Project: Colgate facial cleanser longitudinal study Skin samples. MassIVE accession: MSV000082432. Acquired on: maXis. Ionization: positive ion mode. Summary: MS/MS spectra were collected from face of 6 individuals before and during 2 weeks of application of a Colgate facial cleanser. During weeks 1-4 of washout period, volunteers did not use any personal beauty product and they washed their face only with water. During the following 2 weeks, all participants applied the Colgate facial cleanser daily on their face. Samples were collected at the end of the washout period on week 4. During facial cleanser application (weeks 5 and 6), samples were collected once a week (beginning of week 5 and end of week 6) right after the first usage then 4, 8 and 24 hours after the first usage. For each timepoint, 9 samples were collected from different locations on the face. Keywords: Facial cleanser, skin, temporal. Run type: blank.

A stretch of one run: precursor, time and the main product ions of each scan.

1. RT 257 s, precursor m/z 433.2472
>30% at m/z 189.1132; 245.1376; 415.2294; 433.2517.
5-30% at m/z 179.1032; 191.0640; 227.1227; 227.1427; 246.1406; 267.1511; 291.1126; 315.1588; 397.2217; 431.2365.

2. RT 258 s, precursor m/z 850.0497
>30% at m/z 808.0007; 850.0568.
5-30% at m/z 167.0670; 183.0679; 191.0648; 227.9325; 289.1763; 419.2395; 423.2225; 431.9509; 561.2589; 675.9916; 798.3260; 809.0070.

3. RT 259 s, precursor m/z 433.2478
>30% at m/z 125.0973; 227.1269; 245.1408; 267.1552; 333.2148; 415.2320; 431.2422.
5-30% at m/z 170.1180; 290.1870; 333.1706; 359.1847; 397.2188; 412.1144; 419.3114.

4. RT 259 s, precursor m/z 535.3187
>30% at m/z 535.3251.
5-30% at m/z 165.1275; 193.0788; 205.0888; 241.1596; 251.1276; 290.1526; 307.1298; 310.1700; 311.1015; 337.1095; 377.2223; 533.2706; 533.3114.

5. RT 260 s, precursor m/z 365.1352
>30% at m/z 365.1364.
5-30% at m/z 139.1080; 141.0825; 155.1031; 163.1434; 177.1213; 191.0358; 204.1445; 214.1250; 223.1310; 277.1539; 277.1817; 348.1830; 363.2249.

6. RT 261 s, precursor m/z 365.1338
>30% at m/z 365.1317.
5-30% at m/z 125.1005; 139.0777; 193.1123; 232.0515; 239.1563; 249.1490; 251.0794; 252.1268; 256.1103; 305.2300; 319.1509; 349.1693; 363.2117.

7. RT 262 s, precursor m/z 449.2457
>30% at m/z 193.1179; 227.1247; 447.2329; 447.2704; 449.2441.
5-30% at m/z 158.1018; 217.1227; 249.0669; 249.1360; 249.1557; 252.1289; 262.1126; 349.1955; 429.2627.

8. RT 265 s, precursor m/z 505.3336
>30% at m/z 505.3276.
5-30% at m/z 176.1105; 223.1230; 225.1080; 228.0711; 253.2085; 261.1840; 275.1051; 296.1338; 405.2368; 431.2362; 467.2997; 477.1480; 503.2915.

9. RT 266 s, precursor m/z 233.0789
>30% at m/z 233.0758.
5-30% at m/z 155.1051; 162.9802.
<5% at m/z 95.0861.

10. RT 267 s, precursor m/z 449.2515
>30% at m/z 191.1064; 333.1950; 447.2397; 449.2461.
5-30% at m/z 191.0598; 245.1502; 249.1034; 263.1380; 307.1786; 311.1555; 377.2186; 389.2253; 391.2291; 414.2248.

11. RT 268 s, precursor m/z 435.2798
>30% at m/z 433.2548; 435.2753.
5-30% at m/z 157.1011; 177.0992; 191.0810; 196.1319; 196.9720; 215.1393; 223.0846; 227.0678; 318.2027; 335.2479; 361.2053; 433.2257.

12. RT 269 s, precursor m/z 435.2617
>30% at m/z 435.2588.
5-30% at m/z 125.0873; 137.0563; 159.1108; 171.1160; 172.1237; 189.1121; 231.2051; 234.1784; 251.1102; 275.1515; 417.2154; 433.2346; 433.2648.

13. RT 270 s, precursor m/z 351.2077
>30% at m/z 351.2065.
5-30% at m/z 155.0839; 161.1132; 165.1226; 187.0797; 210.0768; 222.9857; 224.1693; 258.1765; 263.0734; 266.1283; 311.2371; 334.2106; 349.1816.

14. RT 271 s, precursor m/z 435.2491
>30% at m/z 433.2433; 435.2530.
5-30% at m/z 223.0896; 249.1364; 251.1439; 253.1607; 268.1710; 270.1542; 279.1369; 309.1481; 323.1346; 331.1461; 393.1441; 433.3463.

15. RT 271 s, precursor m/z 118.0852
>30% at m/z 118.0837.
5-30% at m/z 90.9461.

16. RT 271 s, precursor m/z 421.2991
>30% at m/z 151.9842; 171.1119; 211.1146; 234.0989; 249.1338; 261.0970; 335.1627; 365.2545; 397.1637; 402.1911; 403.2766; 405.2626; 419.2573; 419.2908.

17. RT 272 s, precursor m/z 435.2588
>30% at m/z 149.0950; 189.0474; 417.2660; 433.2495.
5-30% at m/z 109.9752; 189.0900; 208.0957; 252.1256; 263.1444; 268.1671; 277.1308; 293.1715; 356.1897; 370.1951.

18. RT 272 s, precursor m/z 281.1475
>30% at m/z 107.0565; 165.0497; 171.1057; 183.0839; 198.0747; 210.0834; 212.0553; 213.0876; 225.0789; 254.0850; 263.1486.
5-30% at m/z 111.0805; 233.1048; 263.1923.

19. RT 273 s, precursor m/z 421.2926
>30% at m/z 421.2904.
5-30% at m/z 96.0895; 99.0814; 183.0954; 206.1483; 231.1295; 248.1844; 271.2207; 277.1668; 280.2347; 287.0070; 293.1417; 356.0961; 419.2705.

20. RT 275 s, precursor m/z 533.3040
>30% at m/z 143.1032; 193.0814; 223.1337; 249.1575; 291.1500; 333.2072; 417.2054; 419.2371; 475.1723; 513.3009; 531.2889; 533.3018.
5-30% at m/z 417.2445; 435.2162.

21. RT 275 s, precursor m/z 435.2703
>30% at m/z 435.2646.
5-30% at m/z 105.0342; 227.1351; 263.1605; 277.1725; 319.1835; 333.2066; 361.2402; 377.2379; 393.0558; 415.3014; 416.2542; 420.2543; 433.2431.

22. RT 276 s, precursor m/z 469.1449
>30% at m/z 469.1429.
5-30% at m/z 135.1185; 177.0484; 197.1169; 237.1828; 260.1743; 271.1123; 307.1892; 308.1591; 367.2104; 410.2474; 437.2843; 451.2632; 467.2489.

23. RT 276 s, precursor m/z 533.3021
>30% at m/z 106.0866; 119.0849; 125.0934; 159.0879; 191.1481; 249.1443; 295.1956; 319.1446; 349.1308; 415.1354; 475.2634; 478.3168; 531.2764; 531.3338.

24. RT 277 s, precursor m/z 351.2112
>30% at m/z 127.1025; 166.0538; 215.0708; 217.1166; 257.1071; 267.1575; 289.0987; 309.1111; 312.1907; 323.1555; 349.1134; 349.1746.

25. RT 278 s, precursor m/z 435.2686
>30% at m/z 435.2703.
5-30% at m/z 193.0810; 207.0691; 235.1785; 279.1941; 305.1647; 305.2057; 319.1859; 335.1853; 360.2082; 417.2684; 418.2654; 433.2190; 433.2538.

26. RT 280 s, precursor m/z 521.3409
>30% at m/z 519.3245; 521.3466.
5-30% at m/z 85.0322; 113.0984; 143.1098; 280.1203; 291.1867; 307.1548; 347.1934; 355.2095; 414.4786; 416.2716; 484.3152; 485.2807.

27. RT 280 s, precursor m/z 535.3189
>30% at m/z 162.0657; 163.1112; 223.0963; 266.1459; 277.1467; 279.1523; 323.1672; 333.1284; 365.2266; 391.2046; 497.2776; 519.3174; 533.3126.
5-30% at m/z 191.0997.

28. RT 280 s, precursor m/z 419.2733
>30% at m/z 399.2351; 419.2795.
5-30% at m/z 109.0987; 182.0590; 205.0830; 227.0947; 227.1263; 263.1367; 271.0381; 274.1185; 345.1731; 351.1965; 389.2101; 417.2482.

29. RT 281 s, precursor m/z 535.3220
>30% at m/z 184.0725; 419.2353; 518.3209; 533.2826.
5-30% at m/z 97.0250; 235.1866; 255.1288; 297.1355; 307.1581; 337.1877; 439.2277; 476.2790; 519.3248; 533.3809.

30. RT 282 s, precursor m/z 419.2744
>30% at m/z 227.1302; 419.2806.
5-30% at m/z 116.0679; 143.1060; 149.0582; 167.0790; 181.0443; 189.1136; 225.0396; 260.1416; 265.1358; 284.1962; 361.1671; 399.2232.
